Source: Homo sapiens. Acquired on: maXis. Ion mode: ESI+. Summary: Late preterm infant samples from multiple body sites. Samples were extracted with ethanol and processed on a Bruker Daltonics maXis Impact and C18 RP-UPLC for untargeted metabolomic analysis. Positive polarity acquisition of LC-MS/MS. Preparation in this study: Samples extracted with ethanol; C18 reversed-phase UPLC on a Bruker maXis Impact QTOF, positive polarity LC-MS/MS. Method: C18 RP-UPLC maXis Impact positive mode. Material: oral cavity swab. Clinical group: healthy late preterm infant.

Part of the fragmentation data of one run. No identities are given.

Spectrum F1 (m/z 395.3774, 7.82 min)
MZ=81.073 | relInt=20 / MZ=89.063 | relInt=6 / MZ=91.057 | relInt=9 / MZ=95.089 | relInt=35 / MZ=105.073 | relInt=30 / MZ=107.089 | relInt=19 / MZ=109.103 | relInt=21 / MZ=111.119 | relInt=11 / MZ=117.073 | relInt=16 / MZ=119.090 | relInt=13 / MZ=121.105 | relInt=7 / MZ=130.079 | relInt=7 / MZ=131.089 | relInt=26 / MZ=133.104 | relInt=45 / MZ=135.121 | relInt=18 / MZ=137.137 | relInt=12 / MZ=143.091 | relInt=9 / MZ=145.105 | relInt=95 / MZ=146.106 | relInt=6 / MZ=147.122 | relInt=43 / MZ=148.124 | relInt=9 / MZ=157.106 | relInt=25 / MZ=159.122 | relInt=100 / MZ=160.125 | relInt=14 / MZ=161.136 | relInt=15 / MZ=171.118 | relInt=6 / MZ=173.137 | relInt=17 / MZ=185.136 | relInt=9 / MZ=187.150 | relInt=13 / MZ=195.126 | relInt=13 / MZ=199.154 | relInt=30 / MZ=201.168 | relInt=10 / MZ=213.171 | relInt=14 / MZ=227.185 | relInt=10 / MZ=255.215 | relInt=12 / MZ=395.377 | relInt=62

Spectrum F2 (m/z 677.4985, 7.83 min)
MZ=337.113 | relInt=42 / MZ=338.117 | relInt=6 / MZ=365.146 | relInt=92 / MZ=366.148 | relInt=15 / MZ=677.499 | relInt=100

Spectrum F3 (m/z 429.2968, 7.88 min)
MZ=107.090 | relInt=6 / MZ=125.064 | relInt=12 / MZ=125.099 | relInt=37 / MZ=135.086 | relInt=6 / MZ=145.106 | relInt=5 / MZ=149.063 | relInt=10 / MZ=151.079 | relInt=72 / MZ=152.082 | relInt=13 / MZ=153.098 | relInt=8 / MZ=157.105 | relInt=5 / MZ=159.122 | relInt=8 / MZ=161.064 | relInt=11 / MZ=169.091 | relInt=7 / MZ=179.074 | relInt=98 / MZ=180.080 | relInt=7 / MZ=197.087 | relInt=50 / MZ=198.087 | relInt=6 / MZ=207.073 | relInt=22 / MZ=215.030 | relInt=5 / MZ=225.081 | relInt=100 / MZ=226.084 | relInt=16 / MZ=253.151 | relInt=6 / MZ=285.071 | relInt=5 / MZ=311.307 | relInt=6 / MZ=427.352 | relInt=91

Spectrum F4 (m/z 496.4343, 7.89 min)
MZ=85.105 | relInt=8 / MZ=89.062 | relInt=31 / MZ=97.104 | relInt=7 / MZ=133.090 | relInt=41 / MZ=177.117 | relInt=17 / MZ=195.127 | relInt=7 / MZ=239.153 | relInt=12 / MZ=261.117 | relInt=12 / MZ=283.183 | relInt=25 / MZ=439.207 | relInt=7 / MZ=493.343 | relInt=38 / MZ=494.351 | relInt=16 / MZ=494.509 | relInt=6 / MZ=494.579 | relInt=100

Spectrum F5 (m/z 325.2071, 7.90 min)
MZ=184.212 | relInt=10 / MZ=186.226 | relInt=100 / MZ=187.228 | relInt=19 / MZ=197.019 | relInt=19 / MZ=215.026 | relInt=11 / MZ=325.210 | relInt=78

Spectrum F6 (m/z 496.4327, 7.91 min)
MZ=85.108 | relInt=8 / MZ=89.063 | relInt=17 / MZ=133.091 | relInt=16 / MZ=177.118 | relInt=16 / MZ=261.114 | relInt=10 / MZ=283.183 | relInt=15 / MZ=493.348 | relInt=11 / MZ=494.340 | relInt=6 / MZ=494.580 | relInt=100

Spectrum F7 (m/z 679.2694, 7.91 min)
MZ=337.113 | relInt=43 / MZ=338.118 | relInt=10 / MZ=365.145 | relInt=100 / MZ=366.148 | relInt=20 / MZ=677.498 | relInt=74

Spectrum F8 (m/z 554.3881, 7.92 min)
MZ=89.063 | relInt=1 / MZ=117.096 | relInt=2 / MZ=133.090 | relInt=1 / MZ=233.086 | relInt=1 / MZ=327.206 | relInt=2 / MZ=337.113 | relInt=1 / MZ=447.311 | relInt=1 / MZ=551.359 | relInt=4 / MZ=551.645 | relInt=1 / MZ=551.879 | relInt=2 / MZ=552.385 | relInt=2 / MZ=554.387 | relInt=100

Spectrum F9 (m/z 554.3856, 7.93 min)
MZ=89.064 | relInt=1 / MZ=117.094 | relInt=2 / MZ=133.088 | relInt=2 / MZ=163.078 | relInt=1 / MZ=175.137 | relInt=2 / MZ=327.211 | relInt=1 / MZ=389.259 | relInt=2 / MZ=447.300 | relInt=1 / MZ=551.370 | relInt=3 / MZ=551.401 | relInt=4 / MZ=551.647 | relInt=2 / MZ=551.875 | relInt=1 / MZ=552.374 | relInt=3 / MZ=554.385 | relInt=100

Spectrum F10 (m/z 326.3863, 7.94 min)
MZ=109.104 | relInt=2 / MZ=184.211 | relInt=3 / MZ=186.226 | relInt=22 / MZ=187.229 | relInt=4 / MZ=197.021 | relInt=2 / MZ=207.058 | relInt=2 / MZ=215.027 | relInt=2 / MZ=326.387 | relInt=100

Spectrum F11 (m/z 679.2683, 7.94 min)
MZ=337.113 | relInt=43 / MZ=338.116 | relInt=8 / MZ=365.145 | relInt=100 / MZ=366.149 | relInt=18 / MZ=677.499 | relInt=52

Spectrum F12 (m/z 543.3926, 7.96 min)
MZ=89.063 | relInt=21 / MZ=117.094 | relInt=31 / MZ=121.067 | relInt=14 / MZ=133.089 | relInt=38 / MZ=149.063 | relInt=22 / MZ=157.106 | relInt=22 / MZ=175.138 | relInt=23 / MZ=177.117 | relInt=24 / MZ=209.122 | relInt=15 / MZ=233.082 | relInt=18 / MZ=255.168 | relInt=17 / MZ=313.203 | relInt=17 / MZ=337.114 | relInt=100 / MZ=338.116 | relInt=21 / MZ=371.250 | relInt=19 / MZ=389.260 | relInt=52 / MZ=429.291 | relInt=21 / MZ=447.303 | relInt=45 / MZ=448.301 | relInt=21 / MZ=487.329 | relInt=16 / MZ=505.344 | relInt=28 / MZ=541.335 | relInt=14
